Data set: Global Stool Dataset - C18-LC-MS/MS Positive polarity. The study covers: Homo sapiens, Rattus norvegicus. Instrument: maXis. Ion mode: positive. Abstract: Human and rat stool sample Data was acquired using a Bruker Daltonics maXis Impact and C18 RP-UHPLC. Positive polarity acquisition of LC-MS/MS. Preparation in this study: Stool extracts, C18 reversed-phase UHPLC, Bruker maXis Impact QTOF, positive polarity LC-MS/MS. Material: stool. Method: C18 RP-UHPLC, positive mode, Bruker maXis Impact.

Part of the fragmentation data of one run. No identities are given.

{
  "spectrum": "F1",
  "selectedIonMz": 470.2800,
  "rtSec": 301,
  "MZ": [110.076, 156.082, 166.091, 180.107, 285.168, 344.183, 345.191, 346.139, 346.194, 470.280],
  "i": [7, 10, 20, 13, 9, 34, 100, 10, 23, 32]
}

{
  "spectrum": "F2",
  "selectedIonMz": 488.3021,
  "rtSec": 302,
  "MZ": [110.075, 168.108, 178.103, 180.107, 184.113, 196.114, 197.116, 361.199, 474.374, 488.303],
  "i": [5, 4, 22, 4, 5, 100, 12, 3, 5, 18]
}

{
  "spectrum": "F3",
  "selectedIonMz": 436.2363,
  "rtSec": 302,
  "MZ": [130.070, 166.090, 168.103, 180.107, 194.111, 294.140, 311.149, 312.152, 434.276, 436.236],
  "i": [24, 13, 19, 39, 19, 15, 100, 15, 22, 14]
}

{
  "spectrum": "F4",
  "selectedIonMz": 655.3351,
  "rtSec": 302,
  "MZ": [180.108, 303.173, 343.176, 344.183, 345.184, 464.230, 468.263, 469.270, 565.318, 655.336],
  "i": [35, 9, 100, 78, 14, 13, 16, 11, 10, 46]
}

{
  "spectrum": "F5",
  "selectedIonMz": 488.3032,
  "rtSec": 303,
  "MZ": [110.075, 160.091, 168.107, 178.103, 179.105, 180.107, 184.114, 196.115, 197.117, 488.303],
  "i": [6, 2, 3, 27, 3, 4, 7, 100, 10, 16]
}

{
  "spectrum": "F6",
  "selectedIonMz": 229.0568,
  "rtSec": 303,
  "MZ": [128.066, 129.073, 131.052, 139.058, 155.063, 157.069, 158.073, 184.056, 185.064, 229.055],
  "i": [35, 14, 11, 18, 11, 100, 9, 9, 38, 20]
}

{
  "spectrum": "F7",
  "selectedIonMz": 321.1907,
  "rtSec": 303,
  "MZ": [108.084, 126.095, 136.080, 150.096, 151.098, 168.107, 178.092, 196.103, 233.171, 275.181],
  "i": [76, 19, 64, 100, 10, 74, 41, 25, 11, 9]
}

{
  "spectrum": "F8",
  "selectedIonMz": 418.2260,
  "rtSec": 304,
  "MZ": [120.084, 130.068, 168.108, 180.108, 235.130, 249.146, 253.140, 294.145, 295.149, 416.330],
  "i": [8, 6, 6, 15, 11, 9, 12, 100, 37, 6]
}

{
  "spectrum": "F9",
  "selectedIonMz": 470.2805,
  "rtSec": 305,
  "MZ": [126.095, 166.091, 180.107, 272.159, 285.168, 344.183, 345.192, 346.194, 347.195, 470.280],
  "i": [5, 10, 6, 3, 4, 6, 100, 20, 3, 57]
}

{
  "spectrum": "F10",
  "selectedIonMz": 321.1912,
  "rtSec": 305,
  "MZ": [108.084, 126.096, 134.100, 136.079, 150.096, 151.099, 168.107, 178.091, 196.103, 275.181],
  "i": [89, 18, 11, 78, 100, 9, 66, 39, 22, 10]
}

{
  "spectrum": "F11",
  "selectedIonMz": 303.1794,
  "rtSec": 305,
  "MZ": [108.083, 120.086, 121.091, 124.080, 138.094, 150.094, 152.076, 166.090, 180.107, 245.173],
  "i": [10, 10, 12, 19, 21, 12, 13, 18, 100, 12]
}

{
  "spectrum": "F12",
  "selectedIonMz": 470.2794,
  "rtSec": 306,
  "MZ": [126.095, 166.091, 180.106, 194.087, 272.159, 285.168, 344.183, 345.191, 346.193, 470.279],
  "i": [6, 11, 8, 3, 3, 5, 7, 100, 19, 39]
}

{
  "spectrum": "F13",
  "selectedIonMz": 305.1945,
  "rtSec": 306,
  "MZ": [107.055, 120.083, 121.092, 126.095, 138.096, 152.073, 180.107, 181.110, 194.088, 245.170],
  "i": [10, 10, 20, 20, 25, 21, 100, 18, 11, 13]
}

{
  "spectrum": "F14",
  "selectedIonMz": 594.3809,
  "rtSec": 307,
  "MZ": [166.091, 177.106, 180.106, 303.178, 304.182, 344.207, 345.209, 469.295, 470.291, 594.383],
  "i": [15, 12, 24, 96, 27, 85, 29, 100, 41, 72]
}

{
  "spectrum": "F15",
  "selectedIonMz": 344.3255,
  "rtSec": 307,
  "MZ": [137.062, 163.077, 188.170, 200.202, 202.220, 215.147, 242.102, 328.126, 342.306, 344.326],
  "i": [8, 11, 12, 8, 14, 7, 6, 8, 40, 100]
}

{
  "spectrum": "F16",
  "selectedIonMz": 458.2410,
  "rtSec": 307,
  "MZ": [108.083, 120.084, 146.097, 168.105, 177.092, 180.106, 181.104, 237.131, 295.080, 333.155],
  "i": [34, 29, 26, 25, 27, 100, 31, 27, 28, 33]
}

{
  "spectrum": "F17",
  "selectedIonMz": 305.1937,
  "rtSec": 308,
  "MZ": [108.084, 120.084, 138.093, 152.076, 162.096, 180.106, 181.108, 194.087, 211.133, 245.173],
  "i": [11, 22, 15, 13, 21, 100, 18, 12, 15, 11]
}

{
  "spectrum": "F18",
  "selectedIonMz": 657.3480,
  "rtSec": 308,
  "MZ": [170.067, 180.106, 344.182, 345.190, 346.195, 470.280, 471.282, 532.264, 533.264, 657.350],
  "i": [18, 47, 19, 78, 26, 84, 28, 66, 27, 100]
}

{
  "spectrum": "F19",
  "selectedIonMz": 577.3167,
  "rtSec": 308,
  "MZ": [166.094, 168.103, 177.058, 180.107, 194.125, 201.128, 263.146, 274.092, 574.361, 575.259],
  "i": [20, 18, 22, 100, 20, 23, 23, 30, 18, 23]
}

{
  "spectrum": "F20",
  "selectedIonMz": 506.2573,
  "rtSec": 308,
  "MZ": [138.094, 156.063, 168.109, 180.106, 181.110, 184.057, 202.069, 203.073, 204.069, 361.185],
  "i": [4, 16, 5, 67, 7, 4, 100, 14, 4, 6]
}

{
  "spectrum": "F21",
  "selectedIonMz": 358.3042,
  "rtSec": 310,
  "MZ": [131.084, 160.083, 188.172, 196.067, 198.060, 198.184, 207.121, 216.200, 295.076, 358.304],
  "i": [6, 6, 16, 6, 6, 6, 7, 14, 13, 100]
}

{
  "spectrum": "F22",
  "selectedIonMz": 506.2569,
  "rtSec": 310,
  "MZ": [126.093, 156.062, 168.106, 180.107, 181.108, 202.069, 203.072, 204.067, 210.132, 211.132],
  "i": [3, 26, 4, 50, 9, 100, 11, 8, 4, 4]
}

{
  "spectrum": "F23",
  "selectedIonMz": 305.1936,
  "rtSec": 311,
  "MZ": [108.084, 121.093, 124.077, 131.084, 138.096, 162.097, 180.106, 181.110, 214.187, 245.171],
  "i": [10, 13, 13, 10, 22, 17, 100, 17, 29, 12]
}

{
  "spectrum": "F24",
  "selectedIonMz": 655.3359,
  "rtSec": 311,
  "MZ": [180.106, 343.173, 344.181, 345.189, 402.212, 470.276, 527.294, 530.248, 531.240, 655.331],
  "i": [100, 17, 33, 36, 12, 24, 11, 44, 10, 53]
}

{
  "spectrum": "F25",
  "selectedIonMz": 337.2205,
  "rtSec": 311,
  "MZ": [122.100, 134.101, 152.111, 168.106, 176.113, 182.120, 194.122, 195.126, 210.117, 212.133],
  "i": [25, 65, 88, 15, 22, 13, 100, 16, 52, 44]
}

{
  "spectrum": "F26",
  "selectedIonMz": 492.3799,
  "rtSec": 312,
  "MZ": [120.085, 166.089, 168.105, 179.102, 180.106, 184.081, 287.148, 347.166, 474.372, 475.373],
  "i": [19, 29, 25, 17, 100, 17, 23, 23, 100, 52]
}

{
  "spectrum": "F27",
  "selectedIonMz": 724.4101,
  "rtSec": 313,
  "MZ": [180.106, 307.136, 473.226, 474.234, 475.240, 599.323, 600.326, 601.325, 722.386, 724.411],
  "i": [4, 4, 5, 34, 10, 66, 25, 5, 5, 100]
}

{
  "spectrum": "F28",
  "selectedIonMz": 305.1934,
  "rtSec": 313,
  "MZ": [91.057, 120.083, 121.093, 124.078, 138.096, 166.086, 180.105, 181.111, 214.185, 245.170],
  "i": [10, 20, 16, 14, 15, 10, 100, 12, 32, 26]
}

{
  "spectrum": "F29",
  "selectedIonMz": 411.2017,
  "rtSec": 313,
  "MZ": [117.073, 118.068, 144.084, 164.074, 180.106, 190.090, 191.093, 351.179, 352.181, 411.200],
  "i": [9, 19, 8, 18, 24, 86, 13, 100, 24, 11]
}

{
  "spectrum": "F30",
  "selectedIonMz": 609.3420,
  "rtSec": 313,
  "MZ": [180.106, 343.174, 344.180, 466.245, 467.243, 468.260, 591.330, 592.332, 593.347, 594.345],
  "i": [53, 29, 64, 60, 28, 100, 77, 52, 90, 34]
}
